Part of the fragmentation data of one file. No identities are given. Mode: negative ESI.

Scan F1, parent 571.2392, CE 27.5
strong (>30%): 265.0926 571.2392
medium (5-30%): 59.0125 71.0125 85.0282 89.0231 101.0233 103.0389 147.0806 173.0962 191.0706 217.0864 233.0814 323.1493 365.1602
weak (<5%): 57.0331 73.0281 96.9590 106.0413 107.0491 113.0234 119.0339 120.9953 137.0233 151.0390 160.0394 175.0751 190.0629 216.0780 259.0965 266.0957 305.1394 347.1513 395.1697 425.1805 553.2319

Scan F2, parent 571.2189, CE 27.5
strong (>30%): 59.0125 101.0596
medium (5-30%): 67.0176 69.0333 85.0283 108.0205 109.0285 111.0075 152.0105 153.0183 443.2093 483.2758 527.2648 571.2133
weak (<5%): 61.9869 68.9968 71.0125 83.0126 95.0126 95.0491 97.0283 101.0232 102.0631 106.0415 109.0647 229.1596 273.1496 315.0719 345.1721 381.2079 395.1491 399.2195 417.1909 487.1990 497.2146 528.2645

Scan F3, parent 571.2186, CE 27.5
strong (>30%): 99.0075
medium (5-30%): 59.0125 101.0596 471.2018 527.2648
weak (<5%): 55.0175 61.9869 68.9968 69.0333 71.0125 85.0283 95.0126 100.0108 109.0283 163.0392 351.1597 411.1439 441.1941 443.2063 459.2061 472.2046 543.2595

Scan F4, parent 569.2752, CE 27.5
strong (>30%): 101.0596
weak (<5%): 102.0631 391.1902 435.1794 537.2494 569.2816

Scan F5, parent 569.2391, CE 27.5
strong (>30%): 67.0176 85.0282 101.0596 525.2490
medium (5-30%): 59.0125 68.9969 112.0153 441.1920 455.2448 481.2604 526.2534
weak (<5%): 61.9870 69.0331 71.0125 83.0488 95.0126 96.9592 97.0281 97.0647 102.0629 107.0489 108.0207 109.0282 111.0074 111.0435 135.0443 138.0312 151.0383 152.0104 270.0402 309.1853 397.2025 442.1964 456.2476 497.2519 569.2441

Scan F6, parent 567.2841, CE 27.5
strong (>30%): 80.9639 567.2841
medium (5-30%): 71.0124 79.9560 94.9796 148.9902 152.9842 164.9856 225.0067
weak (<5%): 59.0125 61.9869 78.9577 78.9846 81.0331 85.0282 87.0074 96.9589 97.0282 101.0231 106.9796 122.9746 125.0234 127.0388 134.9748 136.9903 152.9959 182.9955 206.9967 223.8627 243.0176 245.0421 245.0815 254.2197 267.2328 299.0441 482.2596

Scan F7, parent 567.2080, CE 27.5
strong (>30%): 319.1547
medium (5-30%): 59.0125 166.0262 179.0341 191.0339 320.1575 343.1548 361.1649 523.2178
weak (<5%): 57.0331 61.9869 71.0125 73.0279 81.0331 83.0127 85.0281 89.0231 101.0231 113.0233 121.0281 123.0438 137.0232 149.0230 180.0413 191.1077 192.0414 205.0498 219.0645 220.0734 235.0967 277.1437 287.1277 303.1587 507.2924 524.2224 525.3044

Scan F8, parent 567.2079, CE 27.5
strong (>30%): 319.1548
medium (5-30%): 59.0125 179.0341 277.1440 320.1581 361.1655 391.1767 523.2184
weak (<5%): 57.0333 61.9870 71.0126 83.0125 83.0488 89.0233 101.0230 103.0391 113.0235 119.0488 123.0442 124.0153 125.0232 137.0600 164.0463 166.0264 167.0346 180.0415 191.0340 192.0424 205.0503 219.0659 233.0809 265.0926 343.1554 362.1715 369.2806 507.2865

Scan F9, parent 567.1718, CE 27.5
strong (>30%): 167.0340 285.0766 447.1292
medium (5-30%): 59.0125 71.0125 81.0332 95.0490 99.0440 123.0439 125.0234 149.0236 199.0758 213.0909 243.0664 255.0663 267.0666 286.0807 309.0768 448.1322
weak (<5%): 85.0283 97.0283 101.0231 117.0332 120.9954 121.0285 137.0233 159.0437 193.0138 241.0874 256.0732 281.0816 315.0882 477.1409 523.1815 523.2560 567.1776

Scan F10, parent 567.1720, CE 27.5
strong (>30%): 167.0340 285.0767 447.1292
medium (5-30%): 59.0125 81.0332 95.0490 123.0441 125.0233 255.0657 267.0666 309.0767 448.1327
weak (<5%): 71.0126 85.0281 97.0281 99.0439 101.0234 113.0230 117.0334 120.9954 121.0284 137.0232 149.0234 159.0438 193.0134 199.0754 201.0189 213.0915 241.0862 243.0672 256.0732 281.0815 286.0821 327.0875 523.1761 567.1787

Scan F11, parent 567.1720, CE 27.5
strong (>30%): 167.0340 285.0767 447.1292
medium (5-30%): 59.0125 81.0332 95.0490 123.0441 125.0233 255.0657 267.0666 309.0767 448.1327
weak (<5%): 71.0126 85.0281 97.0281 99.0439 101.0234 113.0230 117.0334 120.9954 121.0284 137.0232 149.0234 159.0438 193.0134 199.0754 201.0189 213.0915 241.0862 243.0672 256.0732 281.0815 286.0821 327.0875 523.1761 567.1787

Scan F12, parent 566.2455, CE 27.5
strong (>30%): 59.0125 506.3409
medium (5-30%): 60.0158 61.9870 71.0125 73.0282 85.0282 89.0232 101.0232 113.0233 269.0454 285.0404 361.2951 505.3377 523.3481 524.3521
weak (<5%): 57.0332 72.0158 72.9918 83.0125 93.0334 95.0127 99.0075 108.0208 111.0076 114.0267 119.0341 119.0490 143.0341 161.0445 163.0388 190.0263 205.0504 284.0324 362.2993 507.3445

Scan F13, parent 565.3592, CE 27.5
strong (>30%): 59.0125 505.3379
medium (5-30%): 71.0125 73.0282 85.0282 89.0232 101.0232 113.0233 361.2955 506.3407 523.3482
weak (<5%): 55.0175 57.0332 58.0046 61.9870 72.9919 83.0126 87.0075 87.0440 95.0126 97.0283 99.0076 109.0283 111.0077 119.0338 125.0235 135.0078 143.0340 153.0178 161.0445 171.1381 201.1485 343.2852 521.2006 524.3517 565.3589

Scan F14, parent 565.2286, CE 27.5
strong (>30%): 59.0125
weak (<5%): 61.9870 71.0127 119.0490 145.0289 163.0392 505.2093

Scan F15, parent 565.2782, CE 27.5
strong (>30%): 59.0125 61.9869
medium (5-30%): 52.9646 70.0946 71.0125 78.9579 96.9591 121.0286 152.9944 180.0721 201.1123 332.9370 404.6545 447.3084 451.8759 505.3496

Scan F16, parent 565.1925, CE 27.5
strong (>30%): 59.0125 108.0205 109.0285 152.0105 505.3375 565.1916
medium (5-30%): 71.0125 85.0282 101.0233 113.0234 153.0185 315.0718 523.3476
weak (<5%): 57.0332 61.9868 73.0283 83.0125 87.0073 89.0232 95.0127 99.0075 103.0389 123.0440 135.0076 151.0389 161.0448 161.0963 187.1118 189.0910 265.0931 361.2957 503.1905 504.3257 505.1745 506.3399 521.1999

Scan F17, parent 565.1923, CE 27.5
strong (>30%): 59.0125 108.0204 109.0284 152.0105 505.3374 565.1921
medium (5-30%): 57.0332 71.0125 73.0282 85.0282 101.0232 113.0234 153.0184 315.0721 361.2965 523.3472
weak (<5%): 61.9869 83.0124 87.0074 89.0231 95.0127 99.0074 103.0389 135.0439 137.0232 151.0388 161.0445 205.1226 255.1962 317.1986 503.1918 504.3244 505.1768 506.3395 521.2048 547.1823

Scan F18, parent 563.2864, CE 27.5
strong (>30%): 61.9870
weak (<5%): 59.0125 80.9639 265.2174 490.2932

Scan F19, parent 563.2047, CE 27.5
strong (>30%): 59.0125 61.9870
medium (5-30%): 75.0717 161.1926 201.1126 263.9935 357.1364 373.0070 394.6719 395.2817 545.5771

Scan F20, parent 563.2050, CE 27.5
strong (>30%): 59.0125 61.9870
medium (5-30%): 55.9994 161.0975 308.9490 351.2608 445.2935 480.4442

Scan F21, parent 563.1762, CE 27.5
strong (>30%): 59.0125 108.0205 109.0284 152.0105 241.1441 313.1445 563.1748
medium (5-30%): 56.9791 57.0331 71.0125 73.0281 85.0282 88.9866 89.0053 89.0231 93.0334 98.9898 101.0233 111.0075 113.0232 119.0492 121.0283 137.0231 142.9800 147.0805 153.0183 160.0394 160.9904 173.0959 191.0709 195.1384 265.1441 315.0723 359.1509 503.1913 521.2006

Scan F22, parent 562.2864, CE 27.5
strong (>30%): 61.9870
medium (5-30%): 121.0283
weak (<5%): 59.0125 80.9640 179.0344

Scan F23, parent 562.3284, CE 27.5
strong (>30%): 352.2028
medium (5-30%): 59.0125 61.9870 70.0205 78.9577 120.0445 280.2365 353.2049 477.2805 502.3076
weak (<5%): 70.0164 99.0551 126.0250 140.1128 177.1024 215.1382 231.1494 272.1002 279.2321 279.9281 374.2349 503.3147

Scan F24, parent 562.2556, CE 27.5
strong (>30%): 61.9870
weak (<5%): 59.0126 78.9578 365.2693

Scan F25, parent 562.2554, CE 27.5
strong (>30%): 61.9870
weak (<5%): 59.0125

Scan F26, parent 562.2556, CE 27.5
strong (>30%): 61.9870
weak (<5%): 59.0126 78.9578 365.2693

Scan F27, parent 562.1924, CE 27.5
strong (>30%): 61.9870
medium (5-30%): 59.0125
weak (<5%): 71.0126 88.9867 119.0494 217.0502 359.0895 445.2967 484.2069 503.3425 504.3096

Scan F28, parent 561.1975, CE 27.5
strong (>30%): 59.0125 517.2073
medium (5-30%): 71.0125 73.0281 85.0283 89.0233 101.0232 113.0232 167.0340 171.1020 174.0311 206.0210 297.1496 313.1455 475.1960 501.3062 518.2097 519.3176 561.1949
weak (<5%): 57.0331 61.9869 83.0126 87.0075 95.0126 119.0337 119.0493 123.0441 145.0279 149.0234 152.0104 161.0448 215.1278 269.0457 295.1342 357.2623 457.1849

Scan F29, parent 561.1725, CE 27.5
strong (>30%): 59.0125 71.0125 148.0395 160.0393 269.1292 295.1086 313.1190 517.1817
medium (5-30%): 57.0331 61.9869 73.0282 83.0126 85.0281 89.0233 101.0231 106.0648 108.0806 113.0233 119.0339 152.0703 161.0472 193.0375 355.1292 501.3079 518.1854 519.3157
weak (<5%): 55.0175 162.0546 192.0290 197.0276 270.1328 295.1402 296.1104 357.2633 397.2364 475.1729

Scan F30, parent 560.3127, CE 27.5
strong (>30%): 352.2028
medium (5-30%): 59.0125 61.9870 99.0551 120.0443 353.2060 500.2902
weak (<5%): 65.0444 78.9578 147.0803 174.0912 174.1284 177.1024 231.1494 274.1571 370.7234 446.2928

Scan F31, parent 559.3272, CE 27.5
strong (>30%): 59.0125 73.0281 459.2745 501.2853
medium (5-30%): 61.9870 71.0126 87.0437 101.0595 111.0075 151.1118 355.2646 385.2360 399.2524 427.2488 441.2639 460.2806 502.2899 515.2221
weak (<5%): 57.0330 67.0174 69.0331 75.0073 83.0488 85.0281 89.0231 93.0333 97.0281 117.0545 135.0803 137.0600 367.2648 381.2419 429.2656 431.2783 459.2096 483.2751

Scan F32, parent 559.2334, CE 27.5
strong (>30%): 229.0865
medium (5-30%): 174.0313 206.0214 230.0899 245.0816 559.2331
weak (<5%): 78.9576 145.0285 146.0360 173.0232 175.0375 178.0267 201.0550 201.0915 227.0708 277.2175 477.2804

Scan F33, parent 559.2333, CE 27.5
strong (>30%): 229.0864
medium (5-30%): 174.0313 206.0214 230.0899 559.2330
weak (<5%): 78.9576 145.0284 146.0362 173.0235 175.0383 178.0268 201.0551 201.0911 227.0709 245.0812 277.2172

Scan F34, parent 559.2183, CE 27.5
strong (>30%): 67.0176 73.0282 515.2281
medium (5-30%): 59.0125 68.9968 111.0076 181.1227 207.1017 209.1176 225.1124 243.1232 317.1597 415.2118 459.2046 471.2394 516.2311 527.2874
weak (<5%): 61.9869 71.0126 71.0487 83.0123 83.0489 85.0281 97.0281 99.0074 99.0437 101.0230 111.0438 163.1122 199.1325 227.1279 269.1545 347.1853 371.1854 445.2204 559.2179

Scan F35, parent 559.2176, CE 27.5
strong (>30%): 59.0125 61.9870
medium (5-30%): 71.0126 95.0493 101.0591 401.2342
weak (<5%): 56.0706 68.9294 85.0284 87.0442 188.2027 193.1527 209.1166 248.8477 293.1801

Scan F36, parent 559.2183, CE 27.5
strong (>30%): 59.0125 67.0176 73.0282 515.2280
medium (5-30%): 61.9870 68.9968 71.0126 83.0125 85.0281 99.0075 101.0231 111.0076 111.0440 163.1119 181.1224 207.1019 209.1177 225.1126 243.1232 317.1608 415.2119 459.2020 471.2403 516.2332 527.2882 559.2181
weak (<5%): 57.0332 83.0489 97.0282 113.0232 125.0962 199.1329 227.1279 299.1503 371.1852 431.2067

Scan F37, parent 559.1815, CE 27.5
strong (>30%): 59.0125 119.0491 337.1078 355.1184 559.1815
medium (5-30%): 65.0018 71.0125 73.0282 79.0177 83.0125 93.0333 101.0232 113.0231 121.0284 125.0596 136.0156 146.0238 149.0596 163.0028 164.0106 165.0184 217.0501 235.0607 285.0768 356.1214
weak (<5%): 85.0281 89.0232 108.0205 167.0708 173.0595 191.0344 191.0706 203.0712 283.0612 338.1109 499.2904

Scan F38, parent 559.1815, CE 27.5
strong (>30%): 59.0125 71.0125 337.1077
medium (5-30%): 73.0282 83.0125 85.0282 89.0231 93.0334 101.0232 113.0232 119.0491 161.0448 217.0499 499.2906 517.3017 559.1823
weak (<5%): 57.0332 61.9871 65.0018 72.9919 96.9589 101.0598 107.0492 111.0079 125.0235 135.0441 137.0236 143.0342 149.0604 152.0106 173.0600 219.0662 268.0378 269.0457 338.1111 355.1187

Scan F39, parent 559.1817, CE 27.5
strong (>30%): 119.0491 355.1184
medium (5-30%): 59.0125 93.0334 125.0597 149.0598 163.0027 165.0184 217.0499 235.0607 337.1080 356.1216
weak (<5%): 65.0019 71.0125 73.0282 79.0176 83.0127 85.0282 89.0232 101.0231 113.0232 121.0283 136.0155 137.0235 145.0284 164.0110 167.0704 173.0596 187.0392 191.0710 203.0709 283.0605 285.0764 397.1284 499.2914 559.1762

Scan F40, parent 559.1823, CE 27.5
strong (>30%): 119.0491 355.1185
medium (5-30%): 59.0125 125.0596 165.0185 217.0500 235.0607 337.1082 356.1217
weak (<5%): 65.0019 71.0125 73.0283 83.0125 89.0231 93.0333 101.0232 113.0234 121.0284 135.0074 136.0155 143.0496 149.0598 163.0027 164.0106 167.0705 173.0595 187.0391 191.0706 193.0499 259.0616 283.0605 285.0770 379.1191 397.1296 499.2905 559.1795

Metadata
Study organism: Citrus trifoliata
MS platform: Q Exactive
Data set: Reference metabolome of Citrus trifoliata, several tissues, redundant spectra removed
